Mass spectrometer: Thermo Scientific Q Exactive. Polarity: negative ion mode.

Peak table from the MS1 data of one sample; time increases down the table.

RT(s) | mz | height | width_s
419 | 677.665 | 1.9e5 | 7
419 | 697.996 | 1.9e5 | 13
419 | 406.991 | 1.9e5 | 31
419 | 766.671 | 1.8e5 | 8
419 | 570.994 | 1.8e5 | 8
419 | 496.328 | 1.8e5 | 7
419 | 274.483 | 1.8e5 | 41
419 | 594.500 | 1.8e5 | 8
419 | 443.991 | 1.8e5 | 21
419 | 730.004 | 1.8e5 | 31
419 | 405.993 | 1.7e5 | 34
419 | 359.979 | 1.6e5 | 33
419 | 409.321 | 1.6e5 | 21
419 | 458.996 | 1.6e5 | 59
419 | 425.658 | 1.6e5 | 19
419 | 482.655 | 1.6e5 | 34
419 | 599.492 | 1.5e5 | 11
419 | 518.655 | 1.5e5 | 29
419 | 872.676 | 1.5e5 | 53
419 | 801.341 | 1.5e5 | 7
419 | 439.484 | 1.5e5 | 33
419 | 787.002 | 1.5e5 | 7
419 | 569.995 | 1.5e5 | 80
419 | 803.338 | 1.4e5 | 40
419 | 659.332 | 1.4e5 | 54
419 | 172.098 | 1.4e5 | 21
419 | 545.490 | 1.3e5 | 29
419 | 661.330 | 1.3e5 | 10
419 | 604.331 | 1.3e5 | 7
419 | 781.676 | 1.3e5 | 7
419 | 588.661 | 1.3e5 | 23
419 | 514.661 | 1.3e5 | 6
419 | 606.329 | 1.3e5 | 20
419 | 571.992 | 1.3e5 | 23
419 | 730.669 | 1.3e5 | 30
419 | 196.973 | 1.3e5 | 21
419 | 408.655 | 1.3e5 | 30
419 | 874.673 | 1.3e5 | 10
419 | 642.996 | 1.2e5 | 7
419 | 468.981 | 1.2e5 | 10
419 | 640.334 | 1.2e5 | 44
419 | 675.003 | 1.2e5 | 26
419 | 871.345 | 1.1e5 | 19
419 | 918.509 | 1.1e5 | 20
419 | 819.008 | 1.1e5 | 14
419 | 278.477 | 1.1e5 | 40
419 | 411.318 | 1.1e5 | 29
419 | 768.001 | 1.1e5 | 7
419 | 643.662 | 1.0e5 | 7
419 | 943.014 | 9.6e4 | 40
419 | 842.001 | 9.6e4 | 10
419 | 781.010 | 8.9e4 | 80
419 | 129.940 | 8.9e4 | 17
419 | 768.668 | 8.7e4 | 41
419 | 917.511 | 8.5e4 | 80
419 | 728.006 | 8.3e4 | 34
419 | 875.339 | 8.3e4 | 70
419 | 356.483 | 8.0e4 | 70
419 | 804.668 | 7.8e4 | 40
419 | 572.990 | 7.8e4 | 56
419 | 916.512 | 7.7e4 | 30
419 | 430.317 | 7.7e4 | 31
419 | 329.982 | 7.7e4 | 44
419 | 392.319 | 7.7e4 | 36
419 | 589.992 | 7.6e4 | 41
419 | 607.660 | 7.5e4 | 76
419 | 328.983 | 7.0e4 | 31
419 | 836.343 | 7.0e4 | 13
419 | 705.499 | 6.9e4 | 14
419 | 624.663 | 6.8e4 | 41
419 | 943.347 | 6.5e4 | 19
419 | 566.999 | 6.5e4 | 20
419 | 201.967 | 6.4e4 | 83
419 | 704.500 | 5.5e4 | 13
420 | 108.029 | 4.0e5 | 10
420 | 164.012 | 3.5e5 | 10
420 | 623.997 | 3.1e5 | 41
420 | 434.491 | 2.8e5 | 59
420 | 487.494 | 2.6e5 | 60
420 | 300.984 | 2.4e5 | 31
420 | 595.498 | 2.3e5 | 14
420 | 624.995 | 2.1e5 | 23
420 | 622.000 | 1.9e5 | 114
420 | 873.342 | 1.9e5 | 13
420 | 944.013 | 1.8e5 | 21
420 | 277.478 | 1.8e5 | 21
420 | 541.496 | 1.7e5 | 11
420 | 677.001 | 1.7e5 | 11
420 | 291.210 | 1.6e5 | 10
420 | 333.477 | 1.6e5 | 13
420 | 307.974 | 1.5e5 | 56
420 | 802.006 | 1.5e5 | 41
420 | 802.671 | 1.4e5 | 46
420 | 413.981 | 1.4e5 | 76
420 | 459.994 | 1.4e5 | 62
420 | 386.481 | 1.3e5 | 31
420 | 554.657 | 1.3e5 | 11
420 | 166.009 | 1.2e5 | 8
420 | 146.046 | 1.1e5 | 11
420 | 178.950 | 1.1e5 | 43
420 | 433.493 | 1.1e5 | 34
420 | 639.668 | 1.1e5 | 31
420 | 567.998 | 1.1e5 | 10
420 | 621.001 | 1.1e5 | 7
420 | 658.001 | 1.1e5 | 33
420 | 176.953 | 1.1e5 | 17
420 | 757.504 | 1.1e5 | 24
420 | 319.241 | 1.0e5 | 33
420 | 143.970 | 1.0e5 | 37
420 | 587.330 | 1.0e5 | 34
420 | 758.502 | 9.9e4 | 27
420 | 546.489 | 9.0e4 | 50
420 | 980.013 | 8.5e4 | 39
420 | 231.953 | 8.0e4 | 17
420 | 141.973 | 7.6e4 | 36
420 | 978.682 | 7.5e4 | 53
420 | 755.507 | 6.9e4 | 8
420 | 355.485 | 6.5e4 | 10
422 | 112.999 | 4.1e5 | 16
422 | 129.019 | 2.8e5 | 17
422 | 165.078 | 2.2e5 | 14
422 | 159.086 | 2.1e5 | 10
422 | 544.492 | 2.0e5 | 47
422 | 625.994 | 1.7e5 | 10
422 | 835.012 | 1.5e5 | 8
422 | 171.066 | 1.4e5 | 36
422 | 925.678 | 1.2e5 | 10
422 | 125.097 | 1.2e5 | 23
422 | 143.035 | 9.6e4 | 17
422 | 213.045 | 6.5e4 | 7
422 | 111.082 | 5.9e4 | 13
423 | 329.093 | 3.4e5 | 11
423 | 158.082 | 2.9e5 | 18
423 | 144.067 | 1.9e5 | 18
423 | 201.113 | 1.8e5 | 17
423 | 215.129 | 1.3e5 | 11
423 | 200.932 | 1.2e5 | 11
423 | 129.050 | 1.1e5 | 45
423 | 157.051 | 1.0e5 | 26
423 | 198.935 | 8.7e4 | 17
423 | 163.040 | 8.1e4 | 19
423 | 126.056 | 8.0e4 | 21
423 | 156.030 | 7.8e4 | 14
423 | 122.045 | 5.9e4 | 11
423 | 170.046 | 5.3e4 | 18
425 | 96.922 | 3.8e5 | 17
425 | 198.954 | 3.2e5 | 173
425 | 98.025 | 2.7e5 | 29
425 | 126.031 | 2.4e5 | 49
425 | 130.051 | 2.2e5 | 18
425 | 185.082 | 1.8e5 | 27
425 | 144.870 | 1.5e5 | 10
425 | 146.867 | 1.5e5 | 11
425 | 137.024 | 1.4e5 | 31
425 | 110.899 | 1.0e5 | 26
425 | 137.083 | 9.5e4 | 11
425 | 114.056 | 6.9e4 | 78
425 | 229.144 | 4.7e4 | 19
425 | 111.009 | 4.5e4 | 36
426 | 158.061 | 3.0e5 | 30
426 | 253.217 | 2.4e5 | 85
426 | 127.015 | 2.0e5 | 131
426 | 157.087 | 1.9e5 | 205
426 | 282.252 | 1.9e5 | 36
426 | 218.094 | 1.9e5 | 59
426 | 143.071 | 1.7e5 | 97
426 | 269.212 | 1.7e5 | 53
426 | 128.892 | 1.2e5 | 11
426 | 297.244 | 1.2e5 | 53
426 | 130.889 | 1.2e5 | 7
426 | 71.014 | 1.1e5 | 109
426 | 131.071 | 1.1e5 | 53
426 | 303.233 | 1.0e5 | 45
426 | 137.036 | 1.0e5 | 33
426 | 118.051 | 1.0e5 | 46
426 | 86.025 | 1.0e5 | 17
426 | 280.236 | 9.4e4 | 36
426 | 113.061 | 9.3e4 | 45
426 | 112.040 | 9.0e4 | 24
426 | 197.958 | 9.0e4 | 43
426 | 215.010 | 7.8e4 | 115
426 | 141.092 | 7.4e4 | 65
426 | 335.125 | 7.2e4 | 11
426 | 76.031 | 7.1e4 | 43
426 | 110.025 | 6.7e4 | 43
426 | 170.082 | 6.3e4 | 26
426 | 155.108 | 6.1e4 | 21
426 | 295.228 | 5.6e4 | 48
426 | 254.939 | 4.9e4 | 7
426 | 100.004 | 4.4e4 | 119
426 | 148.044 | 3.5e4 | 39
427 | 105.038 | 3.7e5 | 85
427 | 258.921 | 3.2e5 | 16
427 | 199.170 | 3.0e5 | 183
427 | 112.986 | 2.9e5 | 127
427 | 122.061 | 2.9e5 | 11
427 | 171.103 | 2.8e5 | 84
427 | 162.842 | 2.6e5 | 10
427 | 164.839 | 2.4e5 | 9
427 | 287.034 | 2.3e5 | 7
427 | 276.978 | 1.9e5 | 9
427 | 118.969 | 1.7e5 | 37
427 | 128.999 | 1.5e5 | 16
427 | 115.004 | 1.5e5 | 18
427 | 132.954 | 1.3e5 | 9
427 | 323.011 | 1.3e5 | 6
427 | 233.045 | 1.2e5 | 10
427 | 276.932 | 1.2e5 | 17
427 | 269.249 | 1.0e5 | 85
427 | 329.923 | 1.0e5 | 10
427 | 122.025 | 9.5e4 | 16
427 | 205.047 | 9.4e4 | 9
427 | 186.113 | 9.3e4 | 16
427 | 248.973 | 8.9e4 | 105
427 | 136.040 | 8.1e4 | 26
427 | 464.302 | 7.4e4 | 7
427 | 149.024 | 7.3e4 | 30
427 | 164.838 | 7.3e4 | 13
427 | 257.925 | 7.1e4 | 11
427 | 185.118 | 7.0e4 | 146
427 | 259.921 | 6.5e4 | 10
427 | 120.045 | 6.5e4 | 16
427 | 300.968 | 6.2e4 | 9
427 | 278.975 | 6.2e4 | 7
427 | 168.136 | 6.1e4 | 9
427 | 192.030 | 5.5e4 | 16
427 | 145.087 | 5.5e4 | 21
427 | 151.063 | 5.5e4 | 32
427 | 167.997 | 5.0e4 | 13
427 | 227.023 | 4.6e4 | 7
427 | 160.040 | 4.6e4 | 20
427 | 95.976 | 4.0e4 | 46
427 | 153.031 | 3.9e4 | 30
427 | 130.135 | 3.9e4 | 82
427 | 222.968 | 3.6e4 | 10
429 | 173.004 | 3.4e5 | 11
429 | 171.139 | 3.0e5 | 378
429 | 130.957 | 3.0e5 | 18
429 | 157.908 | 2.9e5 | 6
429 | 98.967 | 2.9e5 | 26
429 | 74.024 | 2.8e5 | 37
429 | 135.895 | 2.7e5 | 19
429 | 184.927 | 2.4e5 | 7
429 | 146.025 | 2.3e5 | 23
429 | 152.884 | 1.8e5 | 14
429 | 220.031 | 1.8e5 | 13
429 | 187.039 | 1.7e5 | 11
429 | 241.217 | 1.6e5 | 169
429 | 132.900 | 1.5e5 | 17
429 | 312.909 | 1.4e5 | 14
429 | 121.033 | 1.4e5 | 39
429 | 175.001 | 1.2e5 | 13
429 | 225.026 | 1.2e5 | 9
429 | 188.023 | 1.2e5 | 10
429 | 223.029 | 1.1e5 | 10
429 | 137.892 | 1.0e5 | 17
429 | 208.845 | 9.8e4 | 11
429 | 94.030 | 9.2e4 | 29
429 | 130.996 | 9.0e4 | 17
429 | 166.835 | 8.0e4 | 9
429 | 154.881 | 7.5e4 | 14
429 | 166.836 | 6.7e4 | 10
429 | 182.057 | 6.6e4 | 29
429 | 130.034 | 6.6e4 | 101
429 | 189.036 | 6.0e4 | 11
429 | 137.987 | 5.8e4 | 10
429 | 326.760 | 5.5e4 | 11
429 | 118.030 | 5.2e4 | 62
429 | 157.062 | 4.8e4 | 9
429 | 199.134 | 4.8e4 | 58
429 | 123.020 | 4.6e4 | 14
429 | 72.993 | 4.5e4 | 61
429 | 124.040 | 4.5e4 | 102
429 | 152.047 | 4.2e4 | 21
429 | 110.976 | 4.0e4 | 9
429 | 311.912 | 3.8e4 | 10
429 | 168.042 | 3.8e4 | 33
429 | 120.987 | 3.6e4 | 98
429 | 235.042 | 3.5e4 | 6
429 | 231.062 | 3.5e4 | 17
430 | 209.949 | 3.3e5 | 9
430 | 74.024 | 2.6e5 | 61
430 | 148.040 | 2.1e5 | 70
430 | 150.887 | 1.9e5 | 16
430 | 144.045 | 1.7e5 | 29
430 | 270.798 | 1.3e5 | 13
430 | 209.934 | 9.7e4 | 17
430 | 162.020 | 9.4e4 | 92
430 | 158.127 | 6.8e4 | 119
430 | 80.965 | 6.5e4 | 9
430 | 145.041 | 6.4e4 | 26
430 | 89.035 | 5.8e4 | 35
430 | 272.795 | 5.4e4 | 13
430 | 246.913 | 4.9e4 | 9
430 | 165.837 | 4.7e4 | 16
430 | 226.014 | 4.6e4 | 9
430 | 188.035 | 4.1e4 | 9
430 | 197.808 | 3.9e4 | 13
430 | 304.872 | 3.8e4 | 10
430 | 152.939 | 3.8e4 | 33
430 | 241.031 | 3.8e4 | 11
430 | 328.757 | 3.8e4 | 10
430 | 284.775 | 3.7e4 | 9
430 | 223.038 | 3.5e4 | 11
432 | 243.082 | 4.1e5 | 33
432 | 210.932 | 3.8e5 | 16
432 | 284.268 | 3.6e5 | 84
432 | 154.062 | 3.3e5 | 35
432 | 266.804 | 1.3e5 | 11
432 | 210.842 | 1.0e5 | 14
432 | 114.020 | 9.2e4 | 119
432 | 122.025 | 8.7e4 | 51
432 | 213.186 | 8.1e4 | 167
432 | 219.140 | 7.8e4 | 11
432 | 252.979 | 7.7e4 | 16
432 | 218.934 | 7.3e4 | 14
432 | 207.047 | 6.9e4 | 17
432 | 213.052 | 5.1e4 | 26
432 | 211.947 | 5.0e4 | 7
432 | 263.097 | 4.7e4 | 21
432 | 192.959 | 4.5e4 | 26
432 | 76.959 | 4.5e4 | 38
432 | 203.046 | 4.1e4 | 23
432 | 189.861 | 4.1e4 | 10
432 | 89.016 | 3.8e4 | 33
433 | 227.202 | 2.7e5 | 146
433 | 250.982 | 1.9e5 | 16
433 | 265.075 | 1.3e5 | 177
433 | 74.962 | 1.1e5 | 51
433 | 135.031 | 7.2e4 | 65
433 | 212.839 | 6.6e4 | 13
433 | 194.046 | 5.3e4 | 11
434 | 205.050 | 2.0e5 | 21
434 | 268.801 | 1.9e5 | 14
434 | 390.295 | 7.8e4 | 84
434 | 257.240 | 5.0e4 | 48
434 | 297.153 | 4.6e4 | 70
434 | 254.221 | 4.5e4 | 36
434 | 128.045 | 4.3e4 | 58
434 | 220.179 | 4.1e4 | 81
434 | 242.079 | 3.5e4 | 24
436 | 102.056 | 6.0e4 | 58
436 | 214.884 | 3.5e4 | 16
437 | 261.067 | 1.1e5 | 30
437 | 263.064 | 9.2e4 | 12
437 | 151.061 | 5.8e4 | 71
437 | 250.835 | 4.8e4 | 14
437 | 167.108 | 3.9e4 | 42
439 | 129.092 | 2.2e5 | 165
439 | 176.984 | 1.4e5 | 10
439 | 235.954 | 1.3e5 | 65
439 | 140.963 | 1.1e5 | 20
439 | 286.912 | 6.7e4 | 24
439 | 149.047 | 6.1e4 | 43
439 | 165.019 | 3.8e4 | 87
440 | 246.056 | 4.1e5 | 42
440 | 119.947 | 3.7e5 | 64
440 | 152.035 | 2.3e5 | 349
440 | 111.020 | 2.1e5 | 162
440 | 235.072 | 1.8e5 | 10
440 | 232.925 | 6.3e4 | 33
440 | 94.951 | 6.0e4 | 32
440 | 303.084 | 4.5e4 | 7
440 | 245.053 | 4.1e4 | 30
440 | 248.838 | 3.8e4 | 14
442 | 115.071 | 3.3e5 | 365
442 | 243.062 | 2.9e5 | 9
442 | 306.058 | 1.3e5 | 9
442 | 96.977 | 1.3e5 | 75
442 | 86.000 | 1.3e5 | 119
442 | 121.944 | 1.3e5 | 48
442 | 198.892 | 1.0e5 | 39
442 | 271.228 | 6.2e4 | 35
442 | 79.939 | 4.9e4 | 10
443 | 76.970 | 3.5e5 | 84
443 | 142.051 | 3.4e5 | 19
443 | 186.104 | 7.9e4 | 121
443 | 258.848 | 5.2e4 | 23
443 | 256.851 | 5.0e4 | 22
445 | 389.291 | 3.3e5 | 84
445 | 98.061 | 1.1e5 | 13
445 | 95.010 | 6.1e4 | 30
446 | 302.066 | 7.0e4 | 7
446 | 200.889 | 6.9e4 | 35
446 | 238.885 | 6.6e4 | 44
446 | 132.921 | 4.2e4 | 23
446 | 157.077 | 4.0e4 | 17
448 | 134.036 | 9.5e4 | 64
448 | 326.111 | 9.3e4 | 12
448 | 82.030 | 7.1e4 | 104
449 | 418.326 | 4.4e4 | 82
450 | 96.985 | 3.6e4 | 54
452 | 156.999 | 8.5e4 | 122
452 | 94.951 | 4.7e4 | 13
453 | 250.145 | 6.7e4 | 124
455 | 240.882 | 4.5e4 | 47
455 | 304.857 | 4.2e4 | 41
456 | 165.050 | 4.2e4 | 58
458 | 176.002 | 7.4e4 | 13
458 | 134.973 | 4.5e4 | 84
